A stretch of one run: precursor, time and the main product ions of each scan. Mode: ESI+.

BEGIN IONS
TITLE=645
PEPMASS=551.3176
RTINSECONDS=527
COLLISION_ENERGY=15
551.3169 100
517.3081 76
236.0989 67
182.1689 48
524.3001 38
521.6611 35
185.1203 33
285.8149 33
519.2260 32
527.9608 30
164.9229 28
215.0893 28
258.2051 28
539.3600 28
295.1750 26
439.2206 26
508.3745 25
130.0341 25
155.9730 25
510.5970 25
280.2813 22
260.8190 21
353.1555 21
284.8420 19
411.1178 19
538.5607 18
106.9620 18
314.2607 18
373.8844 18
466.2363 17
526.1409 17
121.1002 16
449.3501 16
535.2458 16
157.1034 15
350.8198 15
END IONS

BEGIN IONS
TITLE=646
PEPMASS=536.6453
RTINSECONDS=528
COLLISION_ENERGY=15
536.6500 100
390.1257 27
126.1590 21
314.0026 20
227.1989 19
149.9963 13
107.9664 13
225.9197 13
374.1435 13
527.2095 13
277.2100 12
366.2812 12
459.9613 11
131.0379 10
489.0458 10
401.2643 10
422.1853 9
356.8346 9
506.1634 9
407.1639 8
360.2155 8
394.1923 8
520.4195 8
383.1827 7
423.1786 7
431.2373 7
501.2853 7
503.0944 7
406.0389 7
433.8529 7
199.0912 7
408.2352 7
444.7700 7
524.2713 7
184.8853 6
228.2021 6
END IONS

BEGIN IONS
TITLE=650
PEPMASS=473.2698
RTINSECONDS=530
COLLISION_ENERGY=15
473.2678 100
458.4598 28
189.0658 22
227.2015 16
133.1000 14
167.9138 13
413.2134 13
203.9110 13
152.1050 12
228.1982 12
200.8609 11
351.1814 11
201.2236 11
129.0673 10
331.1571 10
459.3416 10
337.3233 10
362.2394 10
392.3183 9
116.9664 9
286.3298 8
199.8278 8
285.1243 8
426.8322 7
226.2436 7
185.1722 7
458.4111 7
217.1600 6
305.3747 6
405.1703 6
433.7505 6
189.0406 6
216.9659 6
408.6596 6
192.9388 5
274.3104 5
END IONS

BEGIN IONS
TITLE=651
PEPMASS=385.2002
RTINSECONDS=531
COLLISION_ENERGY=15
296.3273 100
296.3338 96
228.0982 70
206.0481 44
319.3187 38
328.1050 35
262.8419 31
333.2470 18
272.0594 15
297.3358 15
366.9766 15
368.3879 15
311.0766 12
344.2140 12
349.2899 12
249.0846 11
284.8300 11
333.0703 11
310.1501 11
END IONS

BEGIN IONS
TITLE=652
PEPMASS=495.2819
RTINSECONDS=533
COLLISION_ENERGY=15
184.8901 100
383.1405 100
363.0189 90
337.6757 86
434.7203 79
322.8736 67
263.1994 64
384.1364 62
333.8431 60
429.7855 57
375.1977 55
190.0454 50
216.8431 50
384.1852 50
336.0937 48
228.2005 47
302.8285 45
473.2891 45
366.7164 43
457.9525 43
107.0848 36
136.9870 33
476.0668 33
END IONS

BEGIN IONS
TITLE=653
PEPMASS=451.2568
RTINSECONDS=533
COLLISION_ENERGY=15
370.2952 100
161.1323 85
433.1362 85
227.1849 76
187.1163 67
399.3141 65
438.3323 64
205.0028 62
309.0392 62
200.8609 56
414.2611 56
184.8928 49
227.2025 47
411.9644 47
208.8276 44
408.6929 44
365.4327 40
413.2739 40
385.1773 36
240.8644 36
198.0177 35
385.9330 35
387.9238 35
346.7844 33
169.0454 29
194.9610 27
415.4480 27
414.2742 25
END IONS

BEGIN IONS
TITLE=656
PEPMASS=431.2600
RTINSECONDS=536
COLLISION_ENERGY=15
412.3560 100
425.8441 84
311.2877 75
312.3073 73
333.1048 68
200.8584 64
249.8400 64
283.1211 59
301.1577 57
158.9913 52
352.8878 52
363.2015 52
149.1305 50
273.1489 50
311.2959 49
388.2121 48
231.7934 45
280.9663 45
386.1481 45
375.2073 43
342.2396 39
377.1840 36
398.1577 36
221.8068 34
353.0516 34
119.0859 32
345.1666 32
311.2811 29
END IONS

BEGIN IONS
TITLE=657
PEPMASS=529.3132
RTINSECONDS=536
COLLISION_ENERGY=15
529.3174 100
329.2024 14
241.9987 9
388.1635 8
249.0530 8
467.2426 8
420.7182 8
164.9222 7
419.2311 7
226.8324 7
464.7764 7
229.1921 6
461.2507 6
372.9788 6
348.8101 5
176.0088 5
387.3709 5
200.8613 5
310.1482 5
109.9778 4
400.3194 4
469.3153 4
371.8024 4
184.8879 4
224.0354 4
373.7939 4
435.2248 4
507.2758 4
515.7667 4
402.7828 4
END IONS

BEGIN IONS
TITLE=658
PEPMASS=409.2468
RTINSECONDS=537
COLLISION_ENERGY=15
406.2767 100
187.0566 24
305.1684 13
375.0966 10
258.9236 10
395.1775 8
179.0664 8
178.0741 7
299.1924 6
301.1434 6
345.2354 6
369.1667 6
224.0240 6
243.1811 6
125.1696 5
290.7790 5
END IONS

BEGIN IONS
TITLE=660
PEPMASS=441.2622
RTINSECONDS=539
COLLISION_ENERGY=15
441.2610 100
317.3445 20
387.9582 18
430.3431 15
396.9203 14
310.7349 14
400.1836 14
395.8390 11
384.1154 10
424.3628 10
124.0948 10
240.8961 9
419.2266 9
340.3194 9
314.7533 8
217.0842 8
421.1669 8
186.0774 8
153.0499 7
188.0286 7
396.9591 7
140.0052 6
171.2081 6
304.8459 6
330.2035 6
347.0977 6
403.8517 6
193.1565 5
287.1349 5
315.1764 5
388.1321 5
186.0223 5
END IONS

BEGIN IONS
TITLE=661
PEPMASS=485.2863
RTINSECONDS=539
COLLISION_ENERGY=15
255.1363 100
243.0486 98
346.7898 95
184.8879 90
400.4879 90
386.3286 83
184.9600 71
392.3442 71
476.8283 64
296.7367 52
401.1727 52
447.3476 52
229.1026 50
258.8294 48
315.1738 48
371.1571 45
189.0875 40
327.6617 38
148.8300 36
203.0667 36
222.8730 36
391.4701 36
384.6958 33
430.6767 33
END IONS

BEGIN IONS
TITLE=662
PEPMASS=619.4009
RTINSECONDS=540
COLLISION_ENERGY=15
500.5330 100
456.0525 96
242.1111 76
314.8601 70
500.7336 69
619.3946 69
135.0308 65
320.7820 65
579.3465 65
224.0236 61
156.0440 59
336.8303 59
522.3331 56
460.3455 54
384.6935 50
184.8867 50
150.9196 48
172.0309 48
581.6700 48
300.8241 46
415.8639 46
177.0749 43
301.7832 43
477.0858 43
517.1881 43
200.8655 41
262.1647 41
379.7457 39
398.7975 39
216.9234 37
296.8570 37
341.1545 37
506.6844 37
540.8357 37
576.2746 37
171.0829 35
END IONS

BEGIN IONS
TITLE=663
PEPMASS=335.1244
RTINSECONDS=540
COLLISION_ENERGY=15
295.1643 100
143.0863 55
235.1998 55
134.0991 51
192.0817 51
144.0604 49
162.9102 49
293.1445 47
135.1166 43
179.0851 40
252.1010 38
215.9234 34
148.0834 32
308.0277 32
END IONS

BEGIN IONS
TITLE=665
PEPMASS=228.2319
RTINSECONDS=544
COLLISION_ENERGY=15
228.2310 100
146.0981 39
188.1108 34
174.1269 32
212.1474 32
215.1458 32
188.1491 20
157.9717 19
130.0649 19
149.0904 18
187.0864 17
147.0950 15
145.0766 14
114.0912 13
185.1216 13
214.1409 13
184.1001 11
108.9364 10
149.8658 10
128.0492 9
END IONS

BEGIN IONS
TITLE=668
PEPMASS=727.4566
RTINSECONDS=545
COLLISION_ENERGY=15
727.4587 100
694.9171 10
694.4186 7
654.8804 6
417.1241 6
536.5536 6
607.0781 5
711.4983 5
252.8750 5
242.9413 5
425.1813 5
453.7530 4
598.7506 4
554.0234 4
509.9352 4
689.1046 4
142.1520 4
156.0445 4
318.8033 4
323.1465 4
482.1395 4
518.2808 4
678.1732 4
185.0819 3
356.9631 3
384.2820 3
384.7747 3
413.1715 3
499.0915 3
423.1765 3
582.7337 3
683.0024 3
497.2656 3
229.1429 3
298.9445 3
322.7940 3
END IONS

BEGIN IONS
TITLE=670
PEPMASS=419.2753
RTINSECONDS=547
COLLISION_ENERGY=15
419.2758 100
193.0066 4
293.1337 3
324.2477 2
160.0375 2
289.0997 2
378.0525 2
173.8161 2
333.1664 2
150.0242 2
333.1845 2
283.3234 2
241.0103 1
316.9943 1
353.2242 1
363.4092 1
294.1370 1
237.1088 1
285.0292 1
416.9655 1
389.2010 1
168.7906 1
305.8636 1
396.3328 1
398.3498 1
365.1319 1
403.0761 1
139.0728 1
322.2491 1
341.2593 1
184.8879 1
191.1318 1
216.8392 1
365.9266 1
404.8124 1
314.8595 1
END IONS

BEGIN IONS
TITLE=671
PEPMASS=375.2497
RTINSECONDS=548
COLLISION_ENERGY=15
375.2520 100
320.1735 12
115.0734 7
222.9048 7
251.9829 6
183.0192 5
184.8867 5
124.0874 5
181.0403 4
224.9109 4
320.7994 4
234.8253 4
304.1499 4
333.2731 4
179.2269 4
200.8669 3
215.0599 3
321.1459 3
352.1017 3
END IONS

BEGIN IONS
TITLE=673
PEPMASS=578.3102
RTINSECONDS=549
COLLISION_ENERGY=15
494.0628 100
578.3159 65
547.5625 11
477.3050 8
293.1328 7
563.7519 7
171.0386 7
198.8692 7
430.9015 6
129.0721 6
512.2823 6
175.1175 6
461.7581 6
469.1111 5
283.2644 5
368.0847 5
142.9416 5
482.0052 5
344.9230 5
408.8697 5
362.7596 4
396.9375 4
138.0108 4
271.1518 4
304.8287 4
393.9951 4
380.7899 4
158.9646 4
242.8430 4
243.1935 4
532.4050 4
461.7323 3
494.1531 3
499.0280 3
184.8880 3
252.1371 3
END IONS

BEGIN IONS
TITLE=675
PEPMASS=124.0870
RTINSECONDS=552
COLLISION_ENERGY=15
124.3488 100
END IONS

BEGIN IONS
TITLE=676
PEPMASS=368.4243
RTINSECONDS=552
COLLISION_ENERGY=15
368.4206 100
167.9719 22
331.2288 17
184.8866 14
287.8360 13
268.2625 10
240.0983 9
184.8955 9
282.8709 9
256.8353 8
226.9114 7
327.1174 7
159.1055 7
331.2169 7
327.0691 6
330.1132 6
167.9162 6
295.1413 6
325.1587 6
202.1575 5
197.9828 5
END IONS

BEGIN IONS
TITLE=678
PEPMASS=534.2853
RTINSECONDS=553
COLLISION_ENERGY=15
147.0660 100
112.8948 98
510.3262 94
323.1246 87
222.0545 72
278.2219 72
408.9314 72
140.0698 70
281.0464 68
467.2074 66
143.0889 62
282.0517 62
290.2032 62
236.0996 60
263.0263 60
387.2654 60
426.2479 57
371.2417 55
137.0976 51
184.8896 51
312.8710 51
244.0903 47
202.8798 45
260.0251 45
435.7827 45
109.0975 43
200.9536 43
181.0821 40
270.8748 40
282.2977 40
410.8773 40
412.8477 40
335.8925 38
477.0944 38
280.9481 36
286.8524 36
END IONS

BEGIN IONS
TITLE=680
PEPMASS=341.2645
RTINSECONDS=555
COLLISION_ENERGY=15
341.2643 100
282.9885 8
176.2050 5
118.0788 5
216.8334 4
312.8848 4
270.0798 4
302.0690 4
238.8841 4
301.1404 4
146.8167 4
209.9247 3
289.2092 3
289.9203 3
276.3404 3
139.0048 3
174.8947 3
259.1028 3
138.1648 3
146.8370 2
209.8956 2
307.3321 2
225.8918 2
154.9714 2
170.0742 2
200.0701 2
226.2137 2
301.0759 2
305.8807 2
186.0623 2
245.1262 2
325.0854 2
END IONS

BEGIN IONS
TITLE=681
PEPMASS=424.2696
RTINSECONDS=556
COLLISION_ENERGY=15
312.6624 100
167.1046 77
392.8723 77
424.2706 77
209.0611 47
342.2651 47
111.0447 45
226.2763 45
260.8188 42
216.8395 41
311.2957 41
280.1354 39
342.2125 39
262.8700 38
226.0746 34
271.9655 34
231.1214 33
201.0668 31
238.0113 30
255.8694 26
314.2823 23
253.1203 22
369.0847 22
END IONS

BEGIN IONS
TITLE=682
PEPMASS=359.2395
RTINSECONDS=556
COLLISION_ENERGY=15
359.2397 100
318.1355 6
260.2332 4
192.1238 3
181.0465 3
124.1122 3
243.1251 3
135.0260 3
256.2610 3
324.9854 3
314.2876 2
END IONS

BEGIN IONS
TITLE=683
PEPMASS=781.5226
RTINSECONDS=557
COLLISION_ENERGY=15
409.9882 100
766.5107 20
569.3427 13
348.8792 11
623.0733 10
198.9963 9
662.8195 9
765.9545 9
200.8621 9
738.1819 9
781.5237 9
204.0074 8
280.8968 7
623.9905 7
724.4691 7
395.0887 7
278.8393 7
561.5743 7
745.9494 7
194.0796 6
441.2012 6
634.1546 6
652.7471 6
700.1130 6
339.1333 6
610.4875 6
723.3225 6
397.1216 6
510.7790 6
633.8947 6
469.3923 5
719.7266 5
181.9119 5
304.0245 5
309.0740 5
330.1746 5
END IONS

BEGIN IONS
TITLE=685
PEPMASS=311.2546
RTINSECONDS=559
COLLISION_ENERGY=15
311.2571 100
124.1172 78
138.0798 58
127.0704 49
295.0822 46
242.0914 42
213.1141 41
294.2006 41
157.8400 39
169.1021 39
103.0988 36
132.1006 32
143.0471 32
270.1985 32
308.1765 30
130.0833 29
145.1321 29
281.0469 26
240.0631 25
255.0972 23
148.1095 22
292.1611 22
295.3130 20
END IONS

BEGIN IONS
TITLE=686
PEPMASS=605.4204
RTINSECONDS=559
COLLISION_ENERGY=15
605.4211 100
200.8607 2
600.7515 1
479.1075 1
333.1165 1
534.7523 1
577.1713 1
574.0063 1
385.0546 1
429.4415 1
569.2343 1
234.8055 1
307.1440 1
425.2785 1
478.5739 1
360.8262 1
579.2971 1
178.9215 1
405.3108 1
551.6265 1
118.9726 1
164.9183 1
184.8896 1
409.8022 1
449.8783 1
485.8027 1
443.7801 1
493.2754 1
END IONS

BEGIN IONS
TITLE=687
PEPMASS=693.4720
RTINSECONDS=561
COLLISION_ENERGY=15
282.8364 100
450.9333 94
661.2812 92
287.7325 85
216.8358 83
609.2131 83
693.4661 65
693.4797 65
144.9274 54
201.8667 54
432.2464 54
466.8069 48
154.8716 46
218.9197 46
381.1459 46
422.7195 46
446.7593 46
200.8586 44
582.7232 42
254.0162 40
283.2656 40
243.1122 38
268.8550 38
310.1363 38
488.2290 38
507.6883 38
664.6721 38
200.8646 37
216.9297 37
238.9311 37
362.7593 35
524.3327 35
415.1063 33
524.1978 33
200.8451 31
352.8423 31
END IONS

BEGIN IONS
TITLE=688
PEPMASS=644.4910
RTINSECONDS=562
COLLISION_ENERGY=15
180.9025 100
248.0640 93
349.1978 75
246.0097 67
589.5662 67
449.9339 65
370.8081 61
372.8899 61
635.7834 59
588.2311 57
359.9069 55
371.1631 53
516.7785 53
405.1699 51
529.1285 46
455.2950 44
629.4561 44
310.2749 40
381.1598 40
452.3022 40
577.3450 40
271.8934 38
316.7648 38
387.4073 38
467.6706 38
485.1525 38
569.5724 38
601.2281 38
608.4257 38
185.8895 36
443.3131 36
114.0191 36
327.0969 34
180.9081 33
398.7443 32
103.9490 30
END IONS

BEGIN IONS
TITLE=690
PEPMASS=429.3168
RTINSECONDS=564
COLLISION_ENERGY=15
429.3174 100
311.2944 12
416.0285 4
372.1223 3
398.4264 3
102.8585 2
239.9298 2
200.8622 2
260.2296 2
416.0376 2
312.2993 2
373.3206 2
379.4560 2
158.9677 2
275.2220 2
345.8147 2
239.9053 1
252.9656 1
420.5100 1
347.1512 1
364.7603 1
380.3350 1
403.0472 1
407.0697 1
239.8393 1
259.1714 1
END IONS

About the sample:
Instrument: Waters SYNAPT G2-S
